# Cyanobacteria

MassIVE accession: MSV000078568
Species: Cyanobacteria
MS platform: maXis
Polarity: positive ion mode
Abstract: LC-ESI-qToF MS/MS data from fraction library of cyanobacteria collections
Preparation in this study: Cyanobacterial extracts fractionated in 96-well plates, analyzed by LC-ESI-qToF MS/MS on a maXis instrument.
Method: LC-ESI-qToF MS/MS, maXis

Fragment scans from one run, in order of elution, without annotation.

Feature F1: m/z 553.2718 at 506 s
109.059 | 571 / 148.107 | 584 / 157.098 | 545 / 175.083 | 545
201.090 | 571 / 219.215 | 623 / 235.125 | 558 / 236.132 | 688
288.919 | 714 / 308.821 | 636 / 332.944 | 662 / 352.882 | 649
383.155 | 545 / 386.709 | 662 / 391.330 | 545 / 413.123 | 584
418.870 | 597 / 419.164 | 1000 / 419.397 | 636 / 435.175 | 558
452.133 | 558 / 464.820 | 740 / 466.809 | 597 / 467.743 | 623
480.807 | 597 / 497.837 | 649 / 505.809 | 571 / 551.282 | 571

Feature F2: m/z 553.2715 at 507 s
184.212 | 321 / 235.130 | 1000 / 236.137 | 343 / 240.200 | 343
279.159 | 343 / 284.087 | 374 / 288.914 | 618 / 297.194 | 321
298.816 | 321 / 301.184 | 343 / 302.149 | 359 / 325.117 | 336
346.284 | 336 / 352.901 | 351 / 357.128 | 359 / 371.153 | 336
418.863 | 351 / 420.190 | 374 / 472.884 | 382 / 483.233 | 336
487.891 | 343 / 491.750 | 359 / 504.302 | 389 / 510.773 | 366
517.330 | 351 / 545.374 | 328 / 550.364 | 954 / 551.375 | 496

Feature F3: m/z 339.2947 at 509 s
91.011 | 553 / 137.989 | 632 / 156.052 | 553 / 161.029 | 579
163.117 | 684 / 164.047 | 566 / 166.976 | 698 / 170.100 | 553
196.137 | 645 / 203.004 | 566 / 223.064 | 632 / 226.957 | 632
228.998 | 645 / 239.276 | 724 / 252.145 | 605 / 258.285 | 803
279.195 | 974 / 295.155 | 1000 / 304.708 | 579 / 305.187 | 974
310.913 | 618 / 311.974 | 579 / 313.188 | 711 / 318.767 | 737
319.127 | 566 / 320.180 | 684 / 329.160 | 566 / 337.248 | 579

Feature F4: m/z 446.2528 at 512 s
121.098 | 638 / 130.084 | 638 / 135.052 | 739 / 140.092 | 754
141.053 | 652 / 169.087 | 797 / 203.148 | 695 / 208.141 | 754
208.868 | 681 / 226.952 | 754 / 269.132 | 638 / 280.866 | 667
289.216 | 725 / 291.135 | 812 / 333.294 | 739 / 345.179 | 768
376.222 | 695 / 377.339 | 710 / 379.291 | 638 / 387.200 | 841
394.966 | 638 / 402.258 | 667 / 409.705 | 681 / 411.326 | 1000
416.290 | 695 / 427.364 | 725 / 444.348 | 652 / 444.464 | 667

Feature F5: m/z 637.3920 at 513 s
151.117 | 330 / 226.119 | 456 / 226.951 | 873 / 227.138 | 302
271.141 | 670 / 284.165 | 357 / 289.118 | 324 / 321.132 | 302
324.194 | 648 / 339.286 | 632 / 362.921 | 500 / 387.179 | 385
430.902 | 527 / 477.306 | 1000 / 478.313 | 962 / 491.341 | 385
498.903 | 368 / 510.347 | 308 / 515.269 | 401 / 531.319 | 335
579.436 | 319 / 580.425 | 335 / 601.404 | 341 / 602.404 | 330
616.251 | 324 / 634.497 | 308 / 634.894 | 313 / 635.365 | 368

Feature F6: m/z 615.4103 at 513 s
184.072 | 128 / 226.114 | 114 / 240.101 | 120 / 242.113 | 122
254.118 | 156 / 271.146 | 225 / 276.078 | 189 / 278.082 | 141
290.098 | 230 / 292.167 | 128 / 296.122 | 117 / 307.121 | 144
310.181 | 1000 / 311.186 | 168 / 339.205 | 116 / 341.219 | 227
342.227 | 120 / 346.155 | 287 / 347.161 | 179 / 348.153 | 155
529.379 | 173 / 547.383 | 216 / 548.388 | 147 / 579.414 | 254
583.365 | 467 / 584.374 | 144 / 585.364 | 135 / 599.377 | 123

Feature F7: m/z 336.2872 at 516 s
108.074 | 364 / 109.909 | 292 / 127.145 | 265 / 131.000 | 1000
132.004 | 265 / 145.083 | 272 / 149.015 | 292 / 178.127 | 351
187.133 | 716 / 196.143 | 311 / 205.147 | 265 / 224.142 | 311
229.845 | 351 / 267.092 | 272 / 281.207 | 437 / 288.776 | 265
299.223 | 404 / 313.981 | 331 / 315.160 | 292 / 317.301 | 861
318.299 | 285 / 327.775 | 358 / 331.229 | 305

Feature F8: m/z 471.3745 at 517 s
117.008 | 349 / 201.173 | 514 / 225.774 | 413 / 285.195 | 339
293.016 | 459 / 299.229 | 349 / 318.171 | 413 / 339.285 | 734
340.274 | 404 / 340.354 | 321 / 345.093 | 413 / 389.309 | 358
412.283 | 404 / 413.367 | 330 / 419.223 | 321 / 421.978 | 413
423.238 | 1000 / 424.235 | 413 / 425.165 | 339 / 425.219 | 486
445.341 | 578 / 463.269 | 330 / 468.534 | 587 / 469.320 | 330
469.361 | 312

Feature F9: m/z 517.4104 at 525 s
174.021 | 265 / 187.144 | 341 / 218.104 | 288 / 235.086 | 295
255.084 | 333 / 363.293 | 439 / 366.293 | 333 / 380.842 | 311
382.821 | 311 / 398.899 | 280 / 402.896 | 311 / 446.830 | 318
452.917 | 311 / 477.349 | 265 / 489.802 | 318 / 509.209 | 409
515.388 | 1000

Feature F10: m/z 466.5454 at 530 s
133.978 | 696 / 169.895 | 750 / 181.116 | 1000 / 194.111 | 786
214.261 | 786 / 240.259 | 661 / 242.272 | 661 / 260.893 | 589
287.320 | 732 / 288.925 | 696 / 298.022 | 929 / 330.860 | 661
336.276 | 821 / 406.280 | 714 / 422.303 | 679 / 423.239 | 589
424.308 | 643 / 424.345 | 768 / 425.363 | 875 / 429.296 | 875
439.902 | 625 / 463.309 | 732 / 464.312 | 964

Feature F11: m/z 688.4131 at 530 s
130.993 | 643 / 135.003 | 643 / 143.071 | 583 / 155.089 | 536
159.126 | 524 / 168.104 | 572 / 226.948 | 1000 / 227.137 | 536
279.180 | 572 / 291.111 | 583 / 301.206 | 940 / 302.184 | 512
302.232 | 536 / 397.199 | 572 / 418.282 | 583 / 432.242 | 500
489.238 | 548 / 502.227 | 583 / 554.257 | 524 / 574.895 | 512
581.413 | 500 / 613.008 | 678 / 634.401 | 572 / 652.423 | 881
669.857 | 583 / 685.383 | 845 / 686.381 | 750 / 686.904 | 619

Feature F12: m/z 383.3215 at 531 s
107.081 | 473 / 111.079 | 398 / 138.129 | 559 / 189.159 | 398
207.099 | 430 / 263.157 | 473 / 271.199 | 473 / 295.191 | 473
313.196 | 634 / 314.203 | 376 / 316.688 | 484 / 323.952 | 376
324.099 | 495 / 331.210 | 344 / 332.215 | 387 / 361.259 | 484
381.295 | 1000

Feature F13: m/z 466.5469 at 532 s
164.118 | 679 / 181.998 | 754 / 191.154 | 849 / 193.110 | 679
227.740 | 661 / 233.106 | 962 / 242.278 | 679 / 274.121 | 773
279.196 | 849 / 296.975 | 698 / 313.135 | 754 / 319.888 | 1000
324.299 | 679 / 333.369 | 661 / 337.006 | 793 / 353.297 | 754
356.669 | 698 / 393.005 | 868 / 420.663 | 944 / 423.240 | 886
425.317 | 754 / 433.376 | 812 / 462.849 | 717 / 463.311 | 773
464.525 | 830

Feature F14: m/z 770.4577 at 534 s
90.972 | 321 / 158.970 | 329 / 179.121 | 393 / 213.030 | 329
226.950 | 729 / 309.879 | 329 / 340.953 | 336 / 362.923 | 521
379.251 | 464 / 459.214 | 329 / 460.251 | 464 / 498.903 | 1000
515.273 | 343 / 566.887 | 357 / 572.745 | 343 / 611.826 | 357
628.869 | 364 / 639.813 | 336 / 644.327 | 343 / 645.313 | 329
682.688 | 336 / 684.358 | 457 / 685.369 | 521 / 686.368 | 464
716.911 | 357 / 724.388 | 429 / 725.400 | 364 / 726.396 | 486

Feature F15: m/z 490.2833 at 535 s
106.947 | 981 / 136.937 | 851 / 227.131 | 796 / 243.190 | 667
279.187 | 703 / 283.866 | 667 / 288.157 | 1000 / 288.922 | 1000
288.947 | 777 / 289.145 | 907 / 291.121 | 759 / 296.166 | 796
301.167 | 815 / 303.195 | 667 / 309.231 | 870 / 320.896 | 833
356.895 | 703 / 356.978 | 667 / 366.194 | 667 / 367.131 | 667
378.852 | 667 / 397.815 | 667 / 423.218 | 870 / 424.870 | 703
451.313 | 703 / 460.326 | 851 / 487.382 | 722 / 488.326 | 648

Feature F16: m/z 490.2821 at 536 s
212.134 | 378 / 231.087 | 404 / 242.291 | 370 / 255.109 | 378
265.122 | 496 / 270.316 | 513 / 279.201 | 437 / 288.924 | 1000
293.194 | 370 / 325.301 | 378 / 327.783 | 370 / 341.142 | 370
352.151 | 404 / 356.159 | 454 / 393.701 | 361 / 396.214 | 605
407.167 | 395 / 415.244 | 437 / 419.186 | 378 / 424.181 | 748
438.680 | 428 / 451.792 | 404 / 455.361 | 454 / 467.792 | 445
478.730 | 437 / 480.766 | 404 / 481.276 | 538 / 488.253 | 370

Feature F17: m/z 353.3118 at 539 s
106.095 | 400 / 123.114 | 482 / 128.987 | 518 / 165.091 | 418
186.923 | 436 / 217.915 | 464 / 220.931 | 882 / 220.952 | 491
237.187 | 446 / 243.053 | 400 / 272.873 | 400 / 278.120 | 400
283.838 | 491 / 288.923 | 773 / 289.124 | 454 / 293.878 | 400
296.278 | 454 / 297.190 | 427 / 313.145 | 418 / 313.298 | 500
317.219 | 446 / 318.167 | 427 / 320.080 | 409 / 330.794 | 491
331.055 | 418 / 331.302 | 491 / 333.293 | 436 / 351.283 | 1000

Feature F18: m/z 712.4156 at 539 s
125.095 | 422 / 155.064 | 469 / 186.048 | 328 / 205.050 | 344
223.135 | 406 / 226.949 | 562 / 233.076 | 359 / 270.161 | 344
272.762 | 344 / 279.183 | 391 / 289.171 | 344 / 302.169 | 344
307.224 | 328 / 316.221 | 352 / 353.298 | 1000 / 381.300 | 484
394.198 | 336 / 448.239 | 399 / 475.198 | 352 / 492.893 | 375
610.594 | 336 / 647.398 | 352 / 648.419 | 555 / 660.420 | 375
664.370 | 336 / 667.400 | 344 / 676.417 | 601 / 710.383 | 414

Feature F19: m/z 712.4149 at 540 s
151.095 | 474 / 224.201 | 424 / 227.947 | 432 / 293.105 | 373
334.316 | 432 / 339.283 | 601 / 353.302 | 1000 / 354.304 | 593
368.899 | 432 / 375.338 | 441 / 383.309 | 483 / 411.185 | 381
426.201 | 381 / 427.232 | 373 / 435.285 | 449 / 440.224 | 432
450.265 | 432 / 483.352 | 424 / 494.566 | 432 / 552.314 | 373
625.286 | 398 / 629.039 | 424 / 666.374 | 534 / 677.418 | 474
683.432 | 551 / 691.836 | 390 / 709.380 | 390 / 710.386 | 805

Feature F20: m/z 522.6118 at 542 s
159.872 | 614 / 189.093 | 754 / 226.945 | 772 / 268.131 | 649
270.313 | 719 / 276.933 | 684 / 307.187 | 1000 / 320.868 | 912
322.868 | 807 / 323.193 | 772 / 352.864 | 649 / 399.237 | 632
443.126 | 790 / 469.398 | 649 / 476.680 | 632 / 485.341 | 719
488.416 | 895 / 505.421 | 632 / 506.267 | 737 / 517.589 | 737
519.284 | 719 / 519.329 | 649 / 519.406 | 632 / 519.942 | 719
520.361 | 684 / 520.536 | 737

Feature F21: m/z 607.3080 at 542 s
187.035 | 163 / 230.083 | 201 / 275.128 | 149 / 292.900 | 149
306.298 | 163 / 316.225 | 173 / 326.159 | 156 / 360.885 | 180
377.176 | 149 / 382.136 | 173 / 397.324 | 159 / 402.293 | 180
431.179 | 152 / 444.821 | 159 / 447.219 | 215 / 448.215 | 177
519.241 | 232 / 521.250 | 156 / 533.255 | 384 / 534.256 | 495
535.268 | 1000 / 536.270 | 322 / 536.335 | 363 / 564.174 | 156
577.398 | 163 / 586.440 | 156 / 604.392 | 156 / 605.343 | 208

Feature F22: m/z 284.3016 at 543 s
102.092 | 678 / 121.098 | 729 / 144.140 | 695 / 150.144 | 695
167.159 | 865 / 171.127 | 678 / 177.969 | 746 / 195.987 | 678
240.235 | 847 / 240.263 | 746 / 242.154 | 1000 / 245.187 | 712
263.894 | 593 / 267.183 | 644 / 268.300 | 610 / 270.185 | 593
281.216 | 627 / 282.151 | 610

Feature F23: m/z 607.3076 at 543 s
146.065 | 179 / 158.962 | 175 / 207.042 | 179 / 207.096 | 192
226.954 | 218 / 235.127 | 240 / 353.302 | 179 / 366.186 | 183
397.328 | 218 / 402.845 | 188 / 406.986 | 201 / 437.217 | 197
446.788 | 183 / 447.223 | 721 / 448.228 | 192 / 463.243 | 275
502.316 | 192 / 517.254 | 288 / 533.249 | 1000 / 534.265 | 803
535.267 | 332 / 536.269 | 616 / 538.273 | 188 / 550.258 | 183
561.219 | 249 / 601.311 | 205 / 605.339 | 262 / 605.408 | 288

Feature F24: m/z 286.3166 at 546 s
106.087 | 52 / 136.118 | 40 / 140.113 | 63 / 149.942 | 40
165.127 | 50 / 170.002 | 39 / 182.999 | 63 / 183.021 | 45
189.129 | 41 / 197.039 | 43 / 199.815 | 43 / 200.184 | 46
215.884 | 50 / 223.046 | 49 / 227.138 | 46 / 241.140 | 49
243.888 | 49 / 248.141 | 45 / 252.139 | 75 / 253.215 | 46
255.975 | 49 / 268.255 | 41 / 284.074 | 60 / 284.294 | 1000

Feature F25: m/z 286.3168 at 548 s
130.968 | 134 / 131.002 | 77 / 148.927 | 73 / 156.894 | 96
158.085 | 84 / 162.942 | 77 / 171.075 | 106 / 189.159 | 94
191.796 | 102 / 193.163 | 90 / 216.994 | 84 / 220.931 | 198
227.845 | 84 / 245.873 | 98 / 268.179 | 77 / 268.292 | 121
281.760 | 75 / 284.291 | 1000

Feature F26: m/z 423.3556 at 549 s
122.097 | 339 / 131.023 | 432 / 139.041 | 331 / 169.040 | 373
171.117 | 390 / 207.209 | 322 / 218.913 | 314 / 220.927 | 297
243.094 | 407 / 288.919 | 1000 / 290.036 | 305 / 296.201 | 737
313.168 | 347 / 355.318 | 331 / 368.201 | 339 / 385.358 | 339
393.227 | 331 / 394.250 | 314 / 421.199 | 305 / 421.236 | 347
421.308 | 390

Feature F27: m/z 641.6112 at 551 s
136.832 | 39 / 156.884 | 38 / 168.069 | 42 / 219.143 | 40
233.149 | 40 / 253.120 | 43 / 253.158 | 41 / 265.274 | 41
278.091 | 46 / 286.990 | 40 / 301.161 | 43 / 310.844 | 42
313.171 | 42 / 314.183 | 64 / 319.179 | 45 / 328.840 | 38
332.165 | 55 / 332.290 | 1000 / 333.294 | 213 / 334.207 | 38
334.298 | 108 / 348.173 | 58 / 351.244 | 44 / 352.985 | 40
465.741 | 43 / 476.311 | 60 / 511.837 | 47 / 530.810 | 40

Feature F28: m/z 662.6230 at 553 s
158.970 | 125 / 160.969 | 111 / 203.148 | 83 / 216.759 | 93
220.935 | 93 / 234.949 | 85 / 277.888 | 85 / 294.019 | 97
302.201 | 101 / 306.263 | 113 / 329.193 | 87 / 331.349 | 101
332.286 | 163 / 333.302 | 83 / 351.128 | 87 / 353.300 | 1000
354.300 | 221 / 356.921 | 115 / 392.245 | 101 / 394.332 | 87
524.794 | 93 / 556.795 | 101 / 573.254 | 101 / 596.440 | 107
642.817 | 91 / 647.287 | 107 / 659.471 | 87 / 660.401 | 89

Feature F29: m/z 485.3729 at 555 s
110.101 | 506 / 133.095 | 528 / 133.111 | 550 / 144.941 | 550
174.994 | 506 / 187.037 | 539 / 224.105 | 506 / 230.101 | 506
279.192 | 562 / 288.919 | 528 / 306.202 | 483 / 327.176 | 528
349.863 | 573 / 351.906 | 494 / 358.203 | 584 / 371.203 | 506
401.258 | 506 / 404.678 | 528 / 418.146 | 517 / 421.227 | 494
432.749 | 506 / 443.247 | 584 / 463.083 | 494 / 482.526 | 573
483.226 | 1000 / 483.341 | 753 / 483.761 | 506 / 483.857 | 550

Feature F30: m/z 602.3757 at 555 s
75.942 | 703 / 117.068 | 609 / 121.062 | 1000 / 161.833 | 688
194.934 | 609 / 226.964 | 641 / 244.124 | 641 / 277.132 | 766
294.943 | 656 / 298.922 | 719 / 334.150 | 906 / 345.193 | 734
368.069 | 594 / 369.276 | 594 / 400.904 | 641 / 424.700 | 891
433.242 | 734 / 439.458 | 609 / 488.884 | 703 / 520.370 | 594
529.299 | 750 / 558.988 | 812 / 560.877 | 734 / 567.434 | 719
579.224 | 719 / 582.409 | 594 / 596.729 | 656 / 599.375 | 656

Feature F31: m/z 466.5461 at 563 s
97.099 | 700 / 129.053 | 683 / 147.909 | 683 / 206.802 | 650
222.078 | 617 / 232.223 | 600 / 243.278 | 867 / 270.322 | 800
273.009 | 667 / 277.049 | 734 / 279.100 | 716 / 331.157 | 600
392.458 | 600 / 397.328 | 650 / 404.000 | 1000 / 406.159 | 734
407.388 | 600 / 425.328 | 683 / 432.424 | 700 / 449.476 | 817
458.705 | 817 / 463.295 | 633 / 463.754 | 600

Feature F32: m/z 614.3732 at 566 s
147.121 | 846 / 185.124 | 750 / 254.893 | 731 / 261.112 | 962
263.126 | 904 / 281.176 | 808 / 305.139 | 693 / 313.044 | 788
317.221 | 808 / 321.243 | 808 / 357.167 | 693 / 359.257 | 808
426.715 | 885 / 440.278 | 750 / 445.317 | 731 / 472.215 | 846
493.010 | 731 / 511.197 | 693 / 513.297 | 981 / 522.369 | 711
524.701 | 1000 / 545.391 | 769 / 549.661 | 846 / 550.371 | 711
560.362 | 962 / 576.893 | 711 / 578.859 | 904 / 599.371 | 731

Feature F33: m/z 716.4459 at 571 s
158.965 | 420 / 226.948 | 1000 / 234.178 | 236 / 244.166 | 321
279.195 | 288 / 301.172 | 245 / 302.223 | 269 / 330.875 | 255
358.244 | 231 / 398.320 | 269 / 424.242 | 415 / 432.226 | 802
460.223 | 698 / 461.236 | 269 / 463.318 | 250 / 466.532 | 311
555.018 | 241 / 574.887 | 245 / 575.279 | 236 / 603.800 | 241
607.317 | 321 / 646.265 | 241 / 648.828 | 255 / 662.451 | 255
686.464 | 344 / 700.400 | 297 / 714.367 | 241 / 714.418 | 288

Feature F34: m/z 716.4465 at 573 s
226.951 | 331 / 424.243 | 524 / 432.226 | 907 / 433.232 | 361
434.225 | 398 / 440.242 | 294 / 460.221 | 1000 / 462.219 | 431
698.415 | 424

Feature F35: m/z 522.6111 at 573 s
174.106 | 458 / 226.949 | 432 / 242.282 | 347 / 252.867 | 271
265.190 | 364 / 270.311 | 1000 / 271.321 | 373 / 277.014 | 381
291.228 | 500 / 294.939 | 424 / 301.877 | 322 / 340.297 | 432
396.321 | 331 / 397.328 | 364 / 422.680 | 398 / 426.161 | 398
448.971 | 331 / 453.131 | 509 / 474.542 | 432 / 477.799 | 398
478.974 | 381 / 483.345 | 381 / 485.354 | 305 / 518.275 | 441
520.508 | 314 / 520.592 | 246

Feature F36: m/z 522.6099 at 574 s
127.015 | 296 / 158.965 | 521 / 184.886 | 754 / 185.130 | 310
226.950 | 380 / 260.954 | 317 / 265.144 | 317 / 270.314 | 415
271.909 | 331 / 272.309 | 415 / 279.883 | 373 / 285.270 | 507
298.862 | 296 / 305.178 | 296 / 320.861 | 1000 / 321.860 | 317
352.155 | 394 / 385.893 | 296 / 386.832 | 338 / 388.831 | 422
397.185 | 394 / 449.139 | 310 / 457.820 | 422 / 481.368 | 310
497.822 | 303 / 519.238 | 366 / 520.399 | 317 / 520.583 | 359

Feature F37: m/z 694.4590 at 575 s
146.059 | 381 / 161.055 | 373 / 184.045 | 305 / 205.154 | 441
226.954 | 534 / 238.904 | 424 / 253.139 | 365 / 263.133 | 517
288.923 | 525 / 301.171 | 381 / 311.290 | 415 / 328.869 | 475
362.927 | 305 / 385.241 | 525 / 406.200 | 381 / 423.940 | 398
430.914 | 568 / 431.151 | 313 / 438.243 | 305 / 448.144 | 313
456.262 | 305 / 601.385 | 305 / 631.383 | 339 / 664.424 | 441
664.937 | 339 / 665.408 | 347 / 690.063 | 458 / 691.481 | 1000

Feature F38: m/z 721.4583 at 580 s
226.946 | 18 / 270.208 | 10 / 392.222 | 11 / 400.899 | 11
424.247 | 12 / 426.254 | 19 / 433.238 | 15 / 434.227 | 32
435.230 | 25 / 445.221 | 12 / 460.221 | 11 / 461.228 | 28
462.221 | 81 / 463.228 | 33 / 492.216 | 12 / 616.474 | 11
639.744 | 11 / 699.433 | 11 / 700.410 | 27 / 714.293 | 10
715.677 | 11 / 716.417 | 14 / 717.430 | 412 / 718.425 | 1000
718.597 | 11 / 719.430 | 551 / 719.593 | 15 / 719.646 | 15

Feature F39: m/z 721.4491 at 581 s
225.123 | 18 / 226.955 | 31 / 362.934 | 30 / 426.226 | 18
433.253 | 18 / 434.216 | 33 / 441.219 | 16 / 443.253 | 22
460.227 | 28 / 461.230 | 38 / 462.218 | 56 / 466.527 | 30
514.466 | 17 / 534.245 | 18 / 563.570 | 16 / 581.237 | 17
620.636 | 17 / 640.726 | 18 / 688.360 | 16 / 696.525 | 17
701.429 | 16 / 716.427 | 17 / 717.428 | 322 / 718.133 | 16
718.427 | 1000 / 718.837 | 19 / 719.427 | 512 / 719.718 | 21

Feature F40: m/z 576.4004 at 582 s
121.100 | 273 / 135.117 | 294 / 158.963 | 235 / 181.124 | 230
216.104 | 278 / 216.142 | 230 / 226.947 | 593 / 255.027 | 278
272.947 | 278 / 288.917 | 294 / 296.180 | 241 / 301.171 | 225
306.888 | 861 / 371.182 | 235 / 375.674 | 230 / 434.235 | 246
455.242 | 294 / 460.306 | 225 / 477.315 | 251 / 495.555 | 230
498.279 | 241 / 521.258 | 219 / 532.884 | 235 / 562.300 | 278
566.077 | 251 / 573.396 | 588 / 573.451 | 1000 / 574.391 | 524

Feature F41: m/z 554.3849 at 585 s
135.054 | 518 / 136.055 | 565 / 158.973 | 541 / 188.107 | 671
201.128 | 529 / 232.117 | 600 / 306.138 | 600 / 334.203 | 647
352.914 | 917 / 359.269 | 506 / 407.344 | 483 / 424.830 | 565
442.805 | 506 / 454.512 | 577 / 459.721 | 541 / 473.115 | 765
485.390 | 518 / 497.386 | 553 / 514.976 | 518 / 518.310 | 518
521.278 | 600 / 524.347 | 600 / 536.788 | 553 / 543.417 | 589
543.871 | 506 / 545.362 | 506 / 551.618 | 906 / 551.881 | 1000

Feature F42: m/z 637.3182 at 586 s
158.963 | 517 / 226.949 | 687 / 362.924 | 1000 / 363.921 | 206
369.158 | 203 / 386.185 | 148 / 413.079 | 159 / 430.910 | 547
431.927 | 209 / 473.217 | 195 / 486.208 | 214 / 498.901 | 209
503.240 | 187 / 518.344 | 168 / 531.232 | 159 / 559.265 | 201
560.272 | 165 / 561.282 | 190 / 570.443 | 151 / 587.267 | 195
599.885 | 154 / 607.391 | 168 / 618.614 | 170 / 619.290 | 201
619.605 | 280 / 634.146 | 170 / 635.137 | 212 / 635.406 | 272

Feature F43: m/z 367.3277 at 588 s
105.066 | 1000 / 149.978 | 456 / 159.115 | 434 / 172.220 | 633
184.887 | 633 / 185.883 | 445 / 187.171 | 567 / 229.010 | 389
234.887 | 389 / 243.137 | 411 / 248.947 | 389 / 252.883 | 511
280.942 | 556 / 287.306 | 411 / 301.170 | 822 / 302.883 | 489
307.759 | 445 / 322.960 | 434 / 339.243 | 422 / 342.882 | 467
347.022 | 456 / 352.027 | 556 / 365.090 | 567 / 365.133 | 533
365.249 | 456 / 365.367 | 445

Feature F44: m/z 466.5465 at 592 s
177.088 | 411 / 186.078 | 411 / 188.849 | 339 / 189.797 | 366
214.240 | 402 / 226.034 | 509 / 239.143 | 339 / 242.283 | 1000
267.898 | 357 / 270.311 | 357 / 270.341 | 384 / 310.979 | 357
325.264 | 366 / 347.333 | 322 / 357.248 | 438 / 362.909 | 429
365.842 | 348 / 378.711 | 357 / 382.380 | 464 / 383.073 | 313
397.213 | 357 / 407.137 | 330 / 436.226 | 313 / 441.764 | 330
448.964 | 393 / 454.727 | 348 / 460.065 | 366 / 462.185 | 339

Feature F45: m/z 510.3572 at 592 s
179.088 | 98 / 226.957 | 85 / 235.162 | 85 / 235.959 | 81
256.257 | 94 / 281.319 | 113 / 297.238 | 79 / 314.817 | 81
361.803 | 85 / 374.867 | 64 / 397.234 | 79 / 398.223 | 79
404.795 | 77 / 415.230 | 79 / 442.845 | 60 / 455.032 | 102
464.522 | 115 / 471.383 | 111 / 471.811 | 85 / 489.778 | 94
492.553 | 138 / 499.349 | 102 / 506.512 | 81 / 507.763 | 106
507.812 | 119 / 508.283 | 79 / 508.400 | 113 / 508.577 | 1000

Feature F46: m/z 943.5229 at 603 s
83.977 | 393 / 130.038 | 314 / 158.960 | 322 / 226.947 | 1000
249.023 | 314 / 254.874 | 307 / 295.132 | 350 / 328.918 | 307
332.110 | 407 / 362.920 | 364 / 374.822 | 372 / 423.292 | 336
425.330 | 457 / 430.927 | 564 / 446.236 | 407 / 463.192 | 393
513.769 | 307 / 521.163 | 300 / 536.805 | 300 / 603.798 | 329
728.801 | 343 / 740.833 | 336 / 764.091 | 307 / 839.826 | 379
867.378 | 400 / 874.327 | 314 / 889.286 | 393 / 910.657 | 336

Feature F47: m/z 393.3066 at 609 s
113.135 | 167 / 121.028 | 153 / 149.022 | 1000 / 151.031 | 160
152.068 | 132 / 158.962 | 135 / 167.031 | 493 / 168.028 | 142
185.122 | 146 / 189.067 | 149 / 191.938 | 132 / 217.156 | 146
224.804 | 177 / 226.956 | 469 / 255.227 | 163 / 257.027 | 125
257.059 | 142 / 257.905 | 128 / 270.238 | 170 / 279.191 | 160
281.193 | 219 / 285.246 | 156 / 309.677 | 180 / 314.056 | 180
353.808 | 194 / 362.930 | 142 / 390.328 | 153 / 391.214 | 187

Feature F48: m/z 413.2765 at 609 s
158.963 | 205 / 161.134 | 273 / 170.805 | 239 / 184.894 | 216
233.235 | 216 / 255.205 | 250 / 276.891 | 261 / 291.102 | 261
301.136 | 216 / 302.141 | 256 / 344.019 | 233 / 371.157 | 364
373.298 | 227 / 379.419 | 222 / 395.359 | 449 / 410.465 | 1000
410.956 | 216 / 411.170 | 239 / 411.311 | 250 / 411.473 | 898

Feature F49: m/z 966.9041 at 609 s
195.027 | 52 / 199.110 | 52 / 268.021 | 56 / 277.123 | 56
294.932 | 52 / 339.882 | 67 / 345.834 | 54 / 355.870 | 56
362.934 | 54 / 430.920 | 88 / 467.522 | 52 / 493.551 | 54
494.564 | 1000 / 495.296 | 333 / 495.567 | 390 / 496.296 | 229
496.568 | 220 / 513.329 | 60 / 547.261 | 60 / 556.360 | 71
584.885 | 51 / 730.379 | 61 / 889.277 | 54 / 898.967 | 56
918.485 | 51 / 920.217 | 58 / 956.635 | 58 / 964.154 | 62

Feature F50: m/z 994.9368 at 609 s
123.880 | 66 / 173.123 | 55 / 174.025 | 69 / 226.948 | 82
288.928 | 66 / 292.302 | 61 / 301.182 | 84 / 362.925 | 71
367.155 | 56 / 369.126 | 68 / 404.918 | 62 / 413.252 | 114
430.931 | 79 / 456.843 | 62 / 457.480 | 78 / 466.537 | 56
492.198 | 55 / 521.992 | 68 / 522.599 | 1000 / 523.596 | 428
524.608 | 168 / 525.819 | 56 / 687.426 | 56 / 774.639 | 58
781.824 | 65 / 793.577 | 71 / 839.852 | 71 / 907.581 | 56

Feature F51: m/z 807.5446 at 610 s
189.015 | 55 / 227.876 | 60 / 277.027 | 53 / 301.145 | 287
302.139 | 57 / 327.877 | 62 / 338.244 | 56 / 362.932 | 57
371.156 | 69 / 382.297 | 61 / 406.201 | 70 / 413.174 | 68
413.263 | 1000 / 413.397 | 56 / 414.269 | 947 / 414.429 | 57
415.270 | 60 / 419.267 | 60 / 463.301 | 65 / 466.528 | 57
497.305 | 61 / 553.312 | 60 / 586.104 | 62 / 601.132 | 55
669.854 | 60 / 761.505 | 82 / 804.468 | 72 / 807.533 | 100
